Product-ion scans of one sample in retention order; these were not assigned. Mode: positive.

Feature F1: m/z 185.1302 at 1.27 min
• 182.9573 [13%]
• 159.9680 [15%]
• 156.9911 [10%]
• 141.9577 [8%]
• 139.9615 [8%]
• 136.9551 [12%]
• 131.9745 [9%]
• 118.9403 [27%]
• 118.9209 [9%]
• 117.9389 [11%]
• 113.9633 [73%]
• 112.9594 [8%]
• 102.9562 [17%]
• 101.9648 [10%]
• 100.9311 [9%]
• 97.9684 [100%]
• 89.9371 [11%]
• 84.9564 [9%]

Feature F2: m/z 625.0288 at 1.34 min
• 623.0317 [19%]
• 622.0286 [100%]
• 558.0158 [4%]
• 540.0058 [16%]

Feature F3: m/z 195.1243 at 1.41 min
• 188.9227 [9%]
• 185.0518 [7%]
• 180.9113 [12%]
• 178.9189 [8%]
• 170.9735 [7%]
• 170.9069 [8%]
• 149.9414 [13%]
• 148.9100 [8%]
• 138.9471 [8%]
• 135.0432 [100%]
• 132.9257 [6%]
• 120.0814 [7%]
• 119.9017 [8%]
• 108.0536 [10%]
• 107.0484 [58%]
• 105.0480 [8%]
• 84.9593 [9%]
• 82.9325 [7%]

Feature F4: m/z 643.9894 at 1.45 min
• 623.9831 [25%]
• 603.0217 [21%]
• 602.0120 [100%]
• 594.7939 [20%]
• 588.6969 [31%]
• 583.9514 [26%]
• 563.7451 [23%]
• 507.0152 [35%]
• 500.6797 [26%]
• 463.0053 [26%]
• 419.8159 [25%]
• 410.9043 [22%]
• 410.8152 [42%]
• 402.8177 [27%]
• 272.9194 [47%]
• 261.9493 [25%]
• 155.0915 [42%]
• 112.0530 [45%]

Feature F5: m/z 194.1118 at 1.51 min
• 194.1144 [21%]
• 179.8865 [7%]
• 170.9151 [13%]
• 152.9664 [7%]
• 141.9590 [9%]
• 140.9554 [8%]
• 136.0502 [14%]
• 135.0450 [100%]
• 134.9706 [7%]
• 131.9193 [10%]
• 123.0041 [9%]
• 116.9174 [7%]
• 114.9694 [7%]
• 107.0490 [38%]
• 105.0725 [7%]
• 95.0462 [8%]
• 83.9713 [7%]
• 79.0544 [7%]

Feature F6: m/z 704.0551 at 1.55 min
• 645.2921 [8%]
• 644.9870 [8%]
• 644.0120 [100%]
• 638.6974 [13%]
• 617.9969 [8%]
• 602.0153 [15%]
• 599.7766 [12%]
• 591.9498 [10%]
• 536.2655 [13%]
• 529.3215 [8%]
• 505.7763 [12%]
• 502.9884 [9%]
• 472.9263 [12%]
• 440.8630 [7%]
• 433.1750 [8%]
• 288.0517 [9%]
• 232.9371 [11%]
• 83.0589 [10%]

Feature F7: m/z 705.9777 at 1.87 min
• 705.9798 [24%]
• 690.6737 [9%]
• 687.9963 [8%]
• 685.9387 [16%]
• 646.8219 [7%]
• 646.0123 [8%]
• 645.0064 [21%]
• 644.0126 [100%]
• 623.0334 [16%]
• 622.0229 [12%]
• 602.0127 [26%]
• 514.7245 [8%]
• 462.8661 [9%]
• 444.9194 [12%]
• 438.8850 [8%]
• 377.8731 [7%]
• 340.8590 [10%]
• 84.0795 [10%]

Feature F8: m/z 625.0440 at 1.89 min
• 623.0327 [18%]
• 622.0290 [100%]
• 558.0159 [4%]
• 540.0067 [13%]
• 477.9904 [5%]

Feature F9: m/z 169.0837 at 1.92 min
• 159.0357 [8%]
• 149.0607 [8%]
• 147.9376 [8%]
• 128.9502 [10%]
• 121.0766 [9%]
• 115.0508 [8%]
• 104.9709 [8%]
• 102.9692 [8%]
• 98.0948 [7%]
• 85.9620 [8%]
• 84.9603 [100%]
• 83.9777 [10%]
• 82.9409 [5%]

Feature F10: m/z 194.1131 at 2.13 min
• 194.1133 [13%]
• 190.9643 [6%]
• 189.0228 [8%]
• 170.9095 [6%]
• 161.9104 [5%]
• 149.0446 [6%]
• 139.9792 [9%]
• 136.0506 [6%]
• 135.0437 [100%]
• 134.9404 [7%]
• 123.9637 [10%]
• 123.0819 [7%]
• 118.9642 [8%]
• 117.9311 [6%]
• 108.0521 [14%]
• 107.0484 [18%]
• 101.9490 [5%]
• 90.9013 [7%]

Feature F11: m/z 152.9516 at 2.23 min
• 152.9509 [54%]
• 135.0265 [46%]
• 134.9407 [57%]
• 134.0452 [53%]
• 126.0666 [55%]
• 125.1081 [77%]
• 124.0278 [52%]
• 118.9260 [31%]
• 113.9616 [41%]
• 100.9448 [34%]
• 98.0589 [47%]
• 92.9001 [100%]
• 75.9463 [42%]

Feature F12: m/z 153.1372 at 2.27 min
• 153.1387 [100%]
• 142.9517 [6%]
• 134.9457 [8%]
• 133.9275 [7%]
• 125.1045 [7%]
• 117.9318 [6%]
• 115.0091 [10%]
• 111.0901 [6%]
• 111.0539 [8%]
• 105.0457 [9%]
• 99.9866 [5%]
• 96.0808 [16%]
• 94.0668 [8%]
• 92.9000 [9%]

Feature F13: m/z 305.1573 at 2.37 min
• 305.1588 [100%]
• 303.1849 [11%]
• 262.8526 [10%]
• 250.9196 [9%]
• 247.0467 [9%]
• 239.8854 [8%]
• 232.9472 [8%]
• 228.8840 [9%]
• 223.9459 [12%]
• 217.0876 [8%]
• 205.9963 [10%]
• 203.8538 [9%]
• 195.1027 [8%]
• 194.0365 [11%]
• 188.9173 [15%]
• 162.9396 [9%]
• 156.9758 [9%]
• 140.0685 [8%]

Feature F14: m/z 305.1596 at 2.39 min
• 305.1584 [100%]
• 249.0765 [8%]
• 245.9215 [13%]
• 238.8798 [13%]
• 237.0589 [9%]
• 227.8809 [8%]
• 223.0165 [11%]
• 221.8846 [9%]
• 218.9320 [9%]
• 218.8637 [8%]
• 215.0668 [11%]
• 213.8596 [10%]
• 210.9026 [11%]
• 204.0435 [11%]
• 176.8944 [12%]
• 112.0800 [10%]
• 110.0341 [8%]
• 97.9349 [11%]

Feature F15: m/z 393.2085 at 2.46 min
• 393.2093 [100%]
• 354.8808 [8%]
• 351.9568 [8%]
• 350.1144 [8%]
• 336.4165 [11%]
• 323.3415 [9%]
• 312.9842 [9%]
• 311.1596 [11%]
• 307.0018 [8%]
• 297.9333 [8%]
• 295.0033 [7%]
• 276.9815 [9%]
• 268.9073 [7%]
• 254.0908 [9%]
• 230.8504 [8%]
• 219.9733 [11%]
• 196.8989 [7%]
• 118.9198 [7%]

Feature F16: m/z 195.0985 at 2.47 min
• 186.9360 [7%]
• 178.9184 [5%]
• 153.1416 [7%]
• 152.0848 [6%]
• 148.0250 [6%]
• 136.0462 [6%]
• 135.0445 [100%]
• 134.0661 [6%]
• 133.9619 [6%]
• 123.9677 [7%]
• 121.0342 [6%]
• 118.9266 [6%]
• 113.9390 [6%]
• 108.0514 [6%]
• 107.0473 [14%]
• 104.0560 [6%]
• 100.9950 [6%]
• 84.9609 [8%]

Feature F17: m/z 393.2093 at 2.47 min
• 393.2104 [100%]
• 331.9543 [8%]
• 330.9643 [5%]
• 328.3663 [6%]
• 307.9937 [6%]
• 305.8092 [6%]
• 295.1563 [7%]
• 267.9236 [6%]
• 264.8879 [5%]
• 247.9300 [5%]
• 241.0398 [6%]
• 239.9443 [6%]
• 233.0531 [8%]
• 217.8925 [6%]
• 209.9133 [6%]
• 171.0260 [7%]
• 137.0343 [6%]
• 121.1026 [5%]

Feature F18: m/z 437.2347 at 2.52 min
• 437.2371 [100%]
• 435.2261 [6%]
• 374.4033 [6%]
• 366.6855 [7%]
• 345.0587 [6%]
• 324.8553 [7%]
• 316.0794 [8%]
• 307.9788 [6%]
• 302.1471 [8%]
• 276.1748 [7%]
• 274.9236 [7%]
• 249.8889 [7%]
• 235.8801 [6%]
• 212.9374 [11%]
• 206.9305 [6%]
• 192.1212 [7%]
• 84.0801 [7%]
• 80.9485 [7%]

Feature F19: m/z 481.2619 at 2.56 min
• 481.2607 [100%]
• 380.7686 [10%]
• 347.2683 [15%]
• 346.0185 [9%]
• 330.8306 [9%]
• 296.3697 [11%]
• 286.9385 [11%]
• 285.9276 [10%]
• 280.8469 [12%]
• 272.9447 [11%]
• 257.9355 [11%]
• 240.8766 [14%]
• 224.9424 [15%]
• 200.9161 [9%]
• 180.9359 [10%]
• 122.9564 [15%]
• 98.9886 [11%]
• 84.9598 [9%]

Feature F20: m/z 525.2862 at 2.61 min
• 525.2892 [100%]
• 522.0732 [10%]
• 457.6846 [10%]
• 433.0263 [10%]
• 378.8593 [8%]
• 367.6618 [9%]
• 361.2671 [9%]
• 360.9392 [12%]
• 358.9444 [9%]
• 355.1445 [10%]
• 327.1827 [8%]
• 325.0522 [9%]
• 237.8768 [10%]
• 198.9155 [10%]
• 184.9875 [8%]
• 181.1913 [11%]
• 145.0342 [9%]
• 120.0800 [8%]

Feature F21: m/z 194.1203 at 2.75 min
• 185.9333 [5%]
• 176.0686 [5%]
• 153.1382 [4%]
• 136.9256 [7%]
• 135.0454 [100%]
• 134.9407 [6%]
• 133.0782 [10%]
• 133.0337 [5%]
• 132.9680 [14%]
• 131.9762 [5%]
• 109.9271 [4%]
• 108.0531 [6%]
• 107.9575 [5%]
• 107.0494 [66%]
• 105.0455 [5%]
• 101.9457 [6%]
• 97.9899 [5%]
• 90.9005 [7%]

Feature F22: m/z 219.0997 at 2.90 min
• 195.9799 [88%]
• 193.8641 [49%]
• 193.0367 [95%]
• 191.0580 [75%]
• 171.0076 [65%]
• 169.0294 [72%]
• 159.0414 [72%]
• 156.0696 [77%]
• 143.9326 [65%]
• 143.8803 [72%]
• 138.9686 [35%]
• 125.9632 [58%]
• 117.0677 [49%]
• 101.9358 [49%]
• 92.9521 [100%]
• 91.0529 [68%]
• 88.0709 [97%]
• 84.9595 [54%]

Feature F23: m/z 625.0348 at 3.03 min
• 623.0308 [18%]
• 622.0286 [100%]
• 540.0071 [13%]
• 477.9904 [4%]

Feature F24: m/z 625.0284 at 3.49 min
• 623.0319 [19%]
• 622.0283 [100%]
• 540.0061 [16%]
• 477.9899 [5%]

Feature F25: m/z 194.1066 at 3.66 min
• 181.1344 [6%]
• 172.9550 [8%]
• 170.9456 [6%]
• 170.9135 [20%]
• 160.9517 [8%]
• 150.9755 [6%]
• 143.9486 [10%]
• 135.0433 [100%]
• 129.0726 [10%]
• 125.0194 [8%]
• 108.9926 [6%]
• 108.0518 [8%]
• 107.0479 [51%]
• 105.0050 [7%]

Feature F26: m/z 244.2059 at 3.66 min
• 244.2059 [100%]
• 214.1422 [9%]
• 202.2158 [10%]
• 195.9844 [13%]
• 183.0228 [8%]
• 174.0943 [8%]
• 158.9653 [8%]
• 157.9645 [10%]
• 156.9827 [14%]
• 154.0712 [12%]
• 143.9964 [9%]
• 143.0356 [7%]
• 130.9339 [8%]
• 120.0789 [20%]
• 116.9688 [8%]
• 103.0555 [8%]
• 98.0603 [13%]
• 88.0753 [12%]

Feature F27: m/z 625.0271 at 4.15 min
• 623.0308 [16%]
• 622.0285 [100%]
• 558.0178 [6%]
• 540.0062 [17%]
• 477.9902 [6%]

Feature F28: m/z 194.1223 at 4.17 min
• 194.1190 [31%]
• 170.0483 [5%]
• 136.8726 [6%]
• 136.0457 [7%]
• 135.0435 [100%]
• 134.9215 [12%]
• 119.0818 [8%]
• 108.9563 [6%]
• 107.9281 [5%]
• 107.0481 [31%]
• 92.8989 [6%]
• 77.0626 [7%]

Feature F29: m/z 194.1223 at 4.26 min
• 188.9299 [7%]
• 161.9208 [8%]
• 150.0605 [6%]
• 135.0438 [100%]
• 134.9421 [5%]
• 123.9632 [7%]
• 116.9264 [6%]
• 114.9470 [6%]
• 108.0507 [20%]
• 107.0486 [44%]
• 97.9652 [6%]
• 85.9435 [10%]
• 82.9337 [6%]
• 82.0671 [8%]

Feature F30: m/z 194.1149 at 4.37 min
• 194.1128 [7%]
• 188.9234 [14%]
• 182.0415 [7%]
• 172.9174 [6%]
• 160.9056 [8%]
• 140.9507 [8%]
• 136.0461 [8%]
• 136.0077 [8%]
• 135.0440 [100%]
• 134.9691 [8%]
• 123.9606 [8%]
• 113.9372 [8%]
• 107.0481 [27%]
• 106.0719 [9%]
• 100.0753 [9%]
• 88.9540 [13%]
• 85.9527 [11%]
• 84.0452 [7%]

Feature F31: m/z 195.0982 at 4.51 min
• 193.1499 [5%]
• 177.9050 [5%]
• 174.9688 [6%]
• 173.0220 [6%]
• 156.9615 [12%]
• 137.9627 [5%]
• 136.9635 [6%]
• 136.0499 [14%]
• 135.0432 [100%]
• 133.1127 [4%]
• 130.9338 [9%]
• 124.1107 [6%]
• 122.0845 [5%]
• 111.0480 [8%]
• 108.9603 [7%]
• 107.0485 [42%]
• 102.9700 [7%]

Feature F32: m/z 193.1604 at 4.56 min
• 170.9578 [6%]
• 155.9786 [4%]
• 150.9178 [8%]
• 140.9502 [5%]
• 136.9419 [7%]
• 135.0440 [100%]
• 118.9767 [5%]
• 113.9839 [6%]
• 107.9262 [7%]
• 107.0482 [31%]
• 101.9503 [5%]
• 98.9778 [4%]
• 93.0688 [5%]

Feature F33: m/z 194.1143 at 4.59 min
• 192.1394 [7%]
• 188.9277 [7%]
• 186.9340 [6%]
• 172.9462 [9%]
• 170.9591 [6%]
• 160.9062 [6%]
• 136.0480 [8%]
• 135.0441 [100%]
• 129.9533 [6%]
• 129.0215 [6%]
• 115.0549 [6%]
• 109.9280 [6%]
• 108.0500 [24%]
• 107.9297 [8%]
• 107.0473 [19%]
• 96.0558 [10%]
• 95.0480 [7%]
• 85.9465 [6%]

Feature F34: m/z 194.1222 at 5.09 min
• 185.0893 [7%]
• 185.0325 [6%]
• 175.0317 [7%]
• 172.9926 [6%]
• 167.0862 [5%]
• 150.8978 [7%]
• 135.0448 [100%]
• 134.0706 [5%]
• 132.9815 [6%]
• 129.9252 [5%]
• 116.0118 [7%]
• 108.0555 [6%]
• 107.0830 [5%]
• 107.0478 [51%]
• 91.0529 [6%]
• 90.9020 [12%]
• 85.9441 [5%]
• 78.9233 [6%]

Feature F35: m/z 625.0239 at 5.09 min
• 623.0316 [18%]
• 622.0280 [100%]
• 558.0175 [5%]
• 540.0060 [13%]
• 477.9884 [5%]

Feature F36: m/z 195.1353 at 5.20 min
• 181.1405 [8%]
• 154.9654 [6%]
• 151.0567 [10%]
• 147.0904 [6%]
• 140.9483 [7%]
• 136.0462 [35%]
• 135.0441 [100%]
• 134.0593 [6%]
• 131.9523 [10%]
• 116.9967 [9%]
• 115.9584 [7%]
• 107.0478 [80%]
• 94.0614 [8%]
• 91.0518 [9%]
• 84.9587 [15%]
• 82.9337 [6%]
• 81.9578 [6%]
• 79.0543 [8%]

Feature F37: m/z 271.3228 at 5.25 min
• 271.3196 [44%]
• 243.0060 [8%]
• 223.1453 [8%]
• 206.9314 [30%]
• 201.8580 [10%]
• 188.9180 [9%]
• 188.8743 [9%]
• 187.2254 [15%]
• 186.2213 [100%]
• 170.8721 [8%]
• 166.9925 [9%]
• 140.9852 [9%]
• 132.9917 [8%]
• 123.1137 [10%]
• 102.1246 [8%]
• 95.0861 [7%]
• 85.1033 [11%]
• 84.9595 [8%]

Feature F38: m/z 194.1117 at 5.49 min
• 165.1052 [7%]
• 136.9605 [8%]
• 136.0652 [9%]
• 136.0473 [18%]
• 135.9256 [6%]
• 135.0428 [100%]
• 133.0627 [9%]
• 127.9642 [5%]
• 121.0376 [8%]
• 114.9622 [6%]
• 110.0834 [8%]
• 107.0491 [43%]
• 105.0681 [8%]
• 105.0437 [8%]
• 90.9017 [16%]
• 77.0397 [7%]

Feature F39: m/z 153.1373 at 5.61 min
• 153.1376 [100%]
• 117.9350 [7%]
• 116.0008 [6%]
• 113.9631 [16%]
• 97.0848 [9%]
• 85.9371 [7%]
• 81.0710 [11%]

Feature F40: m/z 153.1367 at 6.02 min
• 153.1397 [100%]
• 151.0520 [7%]
• 134.9374 [6%]
• 134.0025 [7%]
• 132.9598 [6%]
• 125.1057 [10%]
• 119.9506 [13%]
• 118.9197 [7%]
• 114.9424 [6%]
• 110.0375 [7%]
• 99.0894 [6%]
• 84.9352 [4%]
• 81.9332 [6%]

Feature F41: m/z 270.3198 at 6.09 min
• 254.1088 [33%]
• 229.0057 [32%]
• 227.1166 [24%]
• 213.1480 [29%]
• 201.0893 [22%]
• 186.2238 [100%]
• 166.9883 [20%]
• 136.9560 [21%]
• 132.9700 [25%]
• 131.0035 [17%]
• 126.9356 [40%]
• 109.0396 [29%]

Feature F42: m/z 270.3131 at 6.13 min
• 270.3154 [100%]
• 264.0884 [8%]
• 259.0240 [7%]
• 256.1127 [8%]
• 254.0961 [7%]
• 239.0198 [8%]
• 204.1288 [9%]
• 201.9113 [8%]
• 201.0306 [10%]
• 186.2191 [16%]
• 184.8692 [7%]
• 184.2108 [9%]
• 158.9253 [9%]
• 151.0869 [11%]
• 139.0092 [7%]
• 119.9528 [8%]
• 88.0769 [14%]
• 85.9561 [7%]

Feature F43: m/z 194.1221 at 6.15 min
• 170.9135 [6%]
• 149.0451 [9%]
• 137.0657 [4%]
• 136.1120 [9%]
• 136.0486 [19%]
• 135.0441 [100%]
• 126.0550 [5%]
• 124.0888 [8%]
• 114.9523 [7%]
• 109.9265 [9%]
• 108.9112 [7%]
• 107.0472 [45%]
• 99.9978 [10%]
• 92.9036 [10%]
• 90.9023 [8%]
• 84.9615 [9%]
• 84.9376 [11%]

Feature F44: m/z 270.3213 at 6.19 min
• 257.0168 [14%]
• 228.0679 [13%]
• 215.0877 [16%]
• 214.0515 [13%]
• 208.9972 [19%]
• 202.9387 [11%]
• 196.9046 [11%]
• 195.1207 [16%]
• 186.2225 [100%]
• 156.9091 [14%]
• 154.0008 [12%]
• 153.9804 [17%]
• 142.0452 [18%]
• 125.0483 [17%]
• 118.9685 [14%]
• 107.0889 [17%]
• 104.1043 [11%]
• 85.1010 [16%]

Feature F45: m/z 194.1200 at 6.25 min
• 194.1169 [16%]
• 183.9120 [6%]
• 151.9976 [7%]
• 149.0827 [9%]
• 140.9526 [8%]
• 140.1100 [16%]
• 136.0472 [18%]
• 135.0448 [100%]
• 132.9704 [9%]
• 128.9767 [7%]
• 128.9263 [10%]
• 113.9402 [9%]
• 110.0582 [8%]
• 107.0484 [67%]
• 84.9364 [7%]
• 83.9503 [10%]
• 79.0531 [8%]

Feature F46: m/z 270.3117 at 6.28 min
• 270.3145 [100%]
• 259.1080 [7%]
• 254.2616 [8%]
• 226.9539 [6%]
• 224.1362 [5%]
• 222.1360 [13%]
• 214.1306 [7%]
• 212.0724 [7%]
• 201.0262 [6%]
• 187.2177 [7%]
• 186.2213 [34%]
• 185.8809 [6%]
• 172.0859 [5%]
• 159.0899 [7%]
• 157.8864 [5%]
• 141.8939 [6%]
• 136.0625 [6%]
• 105.0117 [5%]

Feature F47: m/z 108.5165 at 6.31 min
• 106.0122 [100%]
• 93.9438 [54%]
• 91.0517 [89%]

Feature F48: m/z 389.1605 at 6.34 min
• 325.0834 [11%]
• 324.0676 [10%]
• 323.0752 [57%]
• 310.0932 [8%]
• 306.0683 [11%]
• 305.0669 [43%]
• 287.0545 [27%]
• 269.0483 [16%]
• 248.0535 [11%]
• 247.0436 [100%]
• 230.0353 [11%]
• 229.0370 [34%]
• 213.0220 [10%]
• 212.0240 [11%]
• 211.0254 [35%]
• 149.0240 [9%]
• 100.9866 [8%]
• 91.0542 [43%]

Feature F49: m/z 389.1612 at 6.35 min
• 329.1047 [5%]
• 325.0627 [5%]
• 324.0769 [11%]
• 323.0763 [44%]
• 305.0641 [33%]
• 288.0614 [10%]
• 287.0556 [49%]
• 248.0495 [12%]
• 247.0457 [100%]
• 235.1741 [5%]
• 230.0399 [12%]
• 229.0341 [42%]
• 213.0270 [10%]
• 212.0307 [5%]
• 211.0245 [34%]
• 120.9753 [6%]
• 92.0569 [5%]
• 91.0527 [20%]

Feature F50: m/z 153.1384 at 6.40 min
• 153.1370 [100%]
• 135.0292 [5%]
• 134.9969 [8%]
• 121.9908 [5%]
• 112.9165 [5%]
• 111.0673 [7%]
• 96.0811 [17%]
• 89.9398 [4%]
• 85.9443 [6%]
• 76.9333 [6%]

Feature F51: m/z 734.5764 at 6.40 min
• 699.4033 [8%]
• 598.2208 [9%]
• 575.9478 [19%]
• 555.2141 [12%]
• 520.2281 [8%]
• 495.1682 [10%]
• 379.9530 [8%]
• 362.1388 [10%]
• 353.1634 [8%]
• 351.1089 [8%]
• 337.1591 [12%]
• 233.9062 [12%]
• 233.1796 [10%]
• 200.9473 [9%]
• 184.0745 [100%]
• 133.9725 [9%]
• 86.0938 [10%]
• 80.9472 [13%]

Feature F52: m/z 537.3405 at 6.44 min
• 537.3458 [100%]
• 535.3098 [9%]
• 495.2387 [10%]
• 445.0692 [7%]
• 359.0263 [10%]
• 358.9669 [8%]
• 355.0620 [7%]
• 347.1907 [8%]
• 332.7594 [7%]
• 316.9796 [9%]
• 311.8949 [8%]
• 293.1670 [8%]
• 289.0920 [11%]
• 250.9728 [6%]
• 200.9590 [15%]
• 128.9563 [10%]
• 91.0555 [9%]
• 81.0658 [11%]

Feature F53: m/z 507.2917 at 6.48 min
• 507.2981 [100%]
• 505.3235 [5%]
• 414.7726 [5%]
• 403.2465 [18%]
• 359.2211 [13%]
• 325.1310 [6%]
• 301.1351 [6%]
• 263.0620 [5%]
• 252.0013 [5%]
• 221.1533 [5%]
• 209.0928 [5%]
• 193.1030 [7%]
• 175.0215 [7%]
• 143.0656 [6%]
• 127.0371 [5%]
• 115.9659 [5%]
• 108.0788 [6%]
• 105.0375 [6%]

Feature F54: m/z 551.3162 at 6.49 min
• 551.3183 [100%]
• 549.4048 [8%]
• 418.8949 [8%]
• 360.9964 [13%]
• 351.2504 [10%]
• 335.1241 [8%]
• 313.8496 [14%]
• 311.2950 [8%]
• 301.1308 [9%]
• 281.0025 [7%]
• 262.1429 [9%]
• 258.8982 [12%]
• 235.1403 [12%]
• 215.0885 [20%]
• 193.0861 [7%]
• 182.8904 [8%]
• 182.0606 [13%]
• 80.9475 [8%]

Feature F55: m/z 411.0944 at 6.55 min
• 411.0955 [100%]
• 408.3702 [9%]
• 342.9799 [8%]
• 327.0002 [7%]
• 264.2628 [8%]
• 242.8479 [9%]
• 226.0556 [11%]
• 225.0434 [8%]
• 203.0020 [11%]
• 176.9847 [8%]
• 159.0322 [11%]
• 158.9790 [7%]
• 154.0230 [7%]
• 149.0452 [8%]
• 138.9852 [8%]
• 102.0882 [11%]
• 95.0472 [12%]
• 80.9473 [15%]

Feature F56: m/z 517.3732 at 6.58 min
• 517.3663 [100%]
• 515.3831 [7%]
• 515.3295 [7%]
• 505.3569 [9%]
• 501.1036 [7%]
• 471.2260 [8%]
• 459.3031 [8%]
• 395.7377 [8%]
• 333.2006 [8%]
• 319.2362 [9%]
• 315.2790 [6%]
• 291.2044 [10%]
• 264.2675 [6%]
• 245.1280 [8%]
• 200.0695 [7%]
• 184.8889 [6%]
• 121.0274 [7%]
• 90.9749 [8%]

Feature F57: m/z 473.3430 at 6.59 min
• 473.3439 [100%]
• 471.2495 [6%]
• 455.2386 [7%]
• 407.1666 [6%]
• 373.1745 [7%]
• 346.7807 [6%]
• 302.9533 [7%]
• 288.1523 [6%]
• 242.9272 [9%]
• 232.9658 [7%]
• 221.9625 [8%]
• 189.0243 [5%]
• 185.0738 [7%]
• 179.9132 [6%]
• 178.9026 [5%]
• 130.1459 [8%]
• 128.9534 [6%]
• 121.1000 [5%]

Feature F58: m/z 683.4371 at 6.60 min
• 683.4315 [100%]
• 680.4688 [7%]
• 641.7915 [7%]
• 477.0426 [5%]
• 377.2117 [8%]
• 355.2585 [7%]
• 352.2627 [5%]
• 344.0585 [5%]
• 343.2324 [7%]
• 320.3109 [7%]
• 307.0214 [7%]
• 295.0130 [5%]
• 200.1023 [6%]
• 197.0282 [5%]
• 157.0145 [5%]
• 146.0125 [6%]
• 128.9536 [7%]
• 117.9584 [14%]

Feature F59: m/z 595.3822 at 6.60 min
• 595.3834 [100%]
• 562.5077 [6%]
• 438.1279 [6%]
• 388.8544 [5%]
• 379.2445 [7%]
• 351.2988 [9%]
• 314.8300 [7%]
• 307.1939 [5%]
• 278.1625 [7%]
• 273.1415 [7%]
• 252.8713 [6%]
• 230.8893 [7%]
• 200.9483 [7%]
• 175.0346 [6%]
• 168.9274 [6%]
• 139.0700 [5%]
• 98.1062 [6%]
• 90.9781 [8%]

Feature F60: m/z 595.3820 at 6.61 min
• 595.3865 [100%]
• 526.7202 [7%]
• 519.1569 [6%]
• 455.9301 [8%]
• 406.6996 [6%]
• 357.1660 [7%]
• 320.8612 [7%]
• 311.2300 [7%]
• 289.1690 [7%]
• 289.0058 [7%]
• 269.0262 [7%]
• 261.1423 [12%]
• 252.2688 [7%]
• 199.0931 [7%]
• 179.1079 [7%]
• 139.0777 [14%]
• 133.0809 [7%]
• 89.0566 [7%]

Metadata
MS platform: maXis
Study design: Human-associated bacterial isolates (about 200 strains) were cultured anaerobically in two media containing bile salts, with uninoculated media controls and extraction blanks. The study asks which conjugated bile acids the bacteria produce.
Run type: blank
Method: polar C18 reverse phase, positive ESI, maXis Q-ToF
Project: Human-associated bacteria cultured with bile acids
